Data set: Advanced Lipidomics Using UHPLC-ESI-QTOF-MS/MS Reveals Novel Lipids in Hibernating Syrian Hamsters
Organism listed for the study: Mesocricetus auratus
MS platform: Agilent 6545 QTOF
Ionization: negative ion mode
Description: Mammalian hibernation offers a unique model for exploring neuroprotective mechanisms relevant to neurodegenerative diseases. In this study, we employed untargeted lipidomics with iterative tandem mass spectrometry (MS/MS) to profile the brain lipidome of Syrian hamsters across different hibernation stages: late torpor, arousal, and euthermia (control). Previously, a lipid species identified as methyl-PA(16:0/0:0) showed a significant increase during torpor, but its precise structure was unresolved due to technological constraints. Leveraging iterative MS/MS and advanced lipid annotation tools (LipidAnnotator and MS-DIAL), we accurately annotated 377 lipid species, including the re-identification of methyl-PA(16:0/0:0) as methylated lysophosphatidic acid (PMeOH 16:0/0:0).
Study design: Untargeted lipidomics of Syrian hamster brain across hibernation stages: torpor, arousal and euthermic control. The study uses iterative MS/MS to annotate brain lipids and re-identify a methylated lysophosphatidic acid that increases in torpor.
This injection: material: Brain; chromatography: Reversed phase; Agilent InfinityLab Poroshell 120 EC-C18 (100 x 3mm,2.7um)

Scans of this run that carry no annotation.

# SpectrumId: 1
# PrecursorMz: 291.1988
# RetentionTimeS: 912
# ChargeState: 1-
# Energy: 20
mass/charge,relative abundance
59.0114,9
61.9890,9
79.9564,21
80.9692,5
108.9231,4
142.9432,5
203.8080,4
209.1157,6
278.3254,4
291.1988,100

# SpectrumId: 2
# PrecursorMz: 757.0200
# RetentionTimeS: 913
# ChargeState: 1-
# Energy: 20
mass/charge,relative abundance
141.0163,75
221.9272,24
347.0094,96
389.0000,44
399.9565,29
420.3297,24
429.0101,76
471.0001,35
511.0134,100
592.9936,59

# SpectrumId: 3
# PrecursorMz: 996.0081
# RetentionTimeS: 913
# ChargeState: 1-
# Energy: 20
mass/charge,relative abundance
75.0065,15
245.9173,15
357.9279,29
379.9316,28
469.9450,61
581.9559,100
603.9560,45
693.9688,65
805.9861,52
827.9826,13

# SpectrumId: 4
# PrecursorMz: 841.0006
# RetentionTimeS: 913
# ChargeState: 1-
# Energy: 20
mass/charge,relative abundance
108.8868,14
141.0142,16
348.9875,11
389.0034,13
430.9865,15
512.9856,44
594.9931,100
664.4793,14
676.9995,51
759.0010,44

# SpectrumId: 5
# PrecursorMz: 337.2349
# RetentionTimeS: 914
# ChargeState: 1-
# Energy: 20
mass/charge,relative abundance
59.0129,5
80.8917,9
87.0458,7
96.9617,16
171.8218,3
177.8334,5
247.9448,7
255.2315,100
256.1860,15
256.2358,15

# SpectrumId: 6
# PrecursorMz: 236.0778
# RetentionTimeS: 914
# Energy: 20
mass/charge,relative abundance
57.9774,34
60.9752,43
63.9608,33
79.9394,100
104.0537,25
107.0246,18
132.0459,68
149.0988,14
154.0486,23
228.9835,15

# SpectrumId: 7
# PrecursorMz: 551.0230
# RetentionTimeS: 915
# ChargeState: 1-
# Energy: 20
mass/charge,relative abundance
134.9896,7
141.0162,100
141.0550,9
183.0056,23
223.0170,22
265.0081,36
305.0006,22
305.0202,44
347.0104,53
436.9623,8

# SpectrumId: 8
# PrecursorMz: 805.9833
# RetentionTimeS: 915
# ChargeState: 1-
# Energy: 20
mass/charge,relative abundance
100.1250,6
141.0157,12
176.9278,8
266.8513,4
286.7244,5
336.9510,4
543.9672,4
693.5712,5
723.9321,4
805.9830,100

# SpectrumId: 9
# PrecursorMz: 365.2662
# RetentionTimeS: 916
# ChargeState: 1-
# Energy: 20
mass/charge,relative abundance
59.0131,6
79.9568,8
116.9728,5
118.9694,9
160.9567,11
191.7869,5
200.9549,11
283.2637,100
333.7274,6
365.2672,6

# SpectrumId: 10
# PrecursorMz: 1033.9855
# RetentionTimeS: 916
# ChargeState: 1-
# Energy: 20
mass/charge,relative abundance
68.9958,9
112.9853,100
1033.9833,4

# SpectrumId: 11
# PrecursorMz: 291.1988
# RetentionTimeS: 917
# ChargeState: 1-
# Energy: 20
mass/charge,relative abundance
61.0186,7
61.9887,19
79.9568,20
85.0282,5
150.9461,5
220.0139,8
228.2427,4
249.0887,6
267.0161,7
291.1985,100

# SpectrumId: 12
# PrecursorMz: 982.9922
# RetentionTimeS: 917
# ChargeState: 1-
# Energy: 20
mass/charge,relative abundance
61.9887,100
141.0165,13
223.0224,9
417.2996,13
736.9289,15
793.2978,10
806.9874,13
807.9834,13
808.9933,50
982.9956,27

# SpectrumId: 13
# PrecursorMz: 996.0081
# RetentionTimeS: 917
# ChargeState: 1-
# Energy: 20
mass/charge,relative abundance
198.9763,14
295.0083,13
357.9303,43
379.9295,23
469.9419,70
581.9579,100
603.9565,28
693.9692,40
759.7733,17
805.9813,54

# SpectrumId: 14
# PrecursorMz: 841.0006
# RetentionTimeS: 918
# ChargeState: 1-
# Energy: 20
mass/charge,relative abundance
130.9456,25
141.0165,34
171.8661,16
307.0008,25
430.9859,39
512.9904,54
594.9944,100
632.9984,17
676.9932,85
758.9975,48

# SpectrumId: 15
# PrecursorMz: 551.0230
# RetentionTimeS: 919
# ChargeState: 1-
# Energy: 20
mass/charge,relative abundance
141.0174,100
141.0550,5
181.0092,6
183.0056,11
223.0179,20
265.0072,21
305.0005,30
305.0217,9
305.2138,15
347.0106,12

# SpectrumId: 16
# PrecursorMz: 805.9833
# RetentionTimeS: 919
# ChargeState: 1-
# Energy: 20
mass/charge,relative abundance
119.9455,5
196.8391,5
322.9603,5
516.5070,6
565.9376,8
568.9507,8
630.0596,8
642.9337,6
676.3555,9
805.9839,100

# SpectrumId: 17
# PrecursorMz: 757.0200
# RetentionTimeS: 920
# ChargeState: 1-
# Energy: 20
mass/charge,relative abundance
209.0756,11
304.9826,14
305.0189,10
347.0109,100
428.9935,26
429.0098,35
472.0106,11
511.0135,51
511.0455,13
554.8981,11

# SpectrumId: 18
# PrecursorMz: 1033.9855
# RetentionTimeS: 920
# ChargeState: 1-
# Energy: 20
mass/charge,relative abundance
68.9956,7
112.9853,100
1033.9835,3

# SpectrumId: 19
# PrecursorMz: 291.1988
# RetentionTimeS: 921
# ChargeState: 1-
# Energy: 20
mass/charge,relative abundance
52.9142,5
61.9890,28
79.9571,72
105.0094,6
127.9359,6
158.9347,9
172.9700,6
218.7468,12
219.0650,11
291.1997,100

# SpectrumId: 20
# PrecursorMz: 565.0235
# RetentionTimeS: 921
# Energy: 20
mass/charge,relative abundance
141.0174,100
183.0025,89
202.9459,23
237.0141,39
265.0096,46
319.0154,53
347.0094,22
382.1854,20
399.9642,20
457.1516,20

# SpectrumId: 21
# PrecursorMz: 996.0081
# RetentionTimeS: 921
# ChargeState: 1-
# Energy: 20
mass/charge,relative abundance
357.9267,41
379.9341,49
469.9431,76
503.9643,23
581.9581,100
593.9788,22
603.9594,38
693.9736,31
805.9853,87
827.9818,26

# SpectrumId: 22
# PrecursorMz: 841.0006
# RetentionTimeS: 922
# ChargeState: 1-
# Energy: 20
mass/charge,relative abundance
141.0179,17
305.7704,19
348.9593,18
430.9828,17
512.9871,24
513.0145,15
583.1627,21
594.9937,100
676.9975,100
758.9921,16

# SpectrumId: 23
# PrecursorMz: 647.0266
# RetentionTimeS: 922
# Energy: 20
mass/charge,relative abundance
59.0131,23
141.0163,64
154.8130,21
282.3112,25
319.0143,100
343.8716,21
347.0106,26
400.9933,17
483.0208,24
557.9639,21

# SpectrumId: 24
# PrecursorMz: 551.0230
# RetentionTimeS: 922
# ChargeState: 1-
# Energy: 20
mass/charge,relative abundance
141.0160,100
143.9922,5
169.1209,6
183.0030,16
223.0186,42
245.0034,6
265.0063,24
305.0014,21
305.0280,12
347.0112,16

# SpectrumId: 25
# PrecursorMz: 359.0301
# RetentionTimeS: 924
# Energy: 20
mass/charge,relative abundance
59.0137,48
109.9300,5
113.0234,13
135.9432,7
141.0166,100
142.0182,7
150.9973,11
190.0343,6
215.0564,8
277.1848,14

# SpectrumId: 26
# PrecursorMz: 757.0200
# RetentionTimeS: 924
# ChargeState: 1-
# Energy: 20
mass/charge,relative abundance
141.0165,26
265.0089,28
347.0097,92
387.0258,22
428.9908,47
429.0107,78
471.0009,48
511.0122,100
511.0532,37
593.0009,25

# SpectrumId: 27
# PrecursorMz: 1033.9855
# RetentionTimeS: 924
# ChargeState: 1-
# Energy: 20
mass/charge,relative abundance
68.9967,2
112.9855,100
1033.9862,3

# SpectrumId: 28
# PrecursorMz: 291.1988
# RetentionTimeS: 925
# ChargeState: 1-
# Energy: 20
mass/charge,relative abundance
59.0136,7
61.9864,5
79.9569,30
80.9672,5
101.0031,6
172.0526,3
209.1441,3
220.0127,6
247.2007,2
291.1987,100

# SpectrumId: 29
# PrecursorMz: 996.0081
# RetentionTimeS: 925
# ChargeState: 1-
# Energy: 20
mass/charge,relative abundance
151.0159,15
357.9312,52
379.9294,27
469.9453,87
481.9547,19
581.9561,100
603.9556,44
693.9742,15
705.9902,17
805.9827,72

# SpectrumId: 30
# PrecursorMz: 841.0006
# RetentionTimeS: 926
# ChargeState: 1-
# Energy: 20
mass/charge,relative abundance
359.3000,8
397.3067,9
430.9916,15
469.0205,16
473.1519,9
512.9907,13
594.9934,47
676.9974,100
697.5213,6
758.9974,38
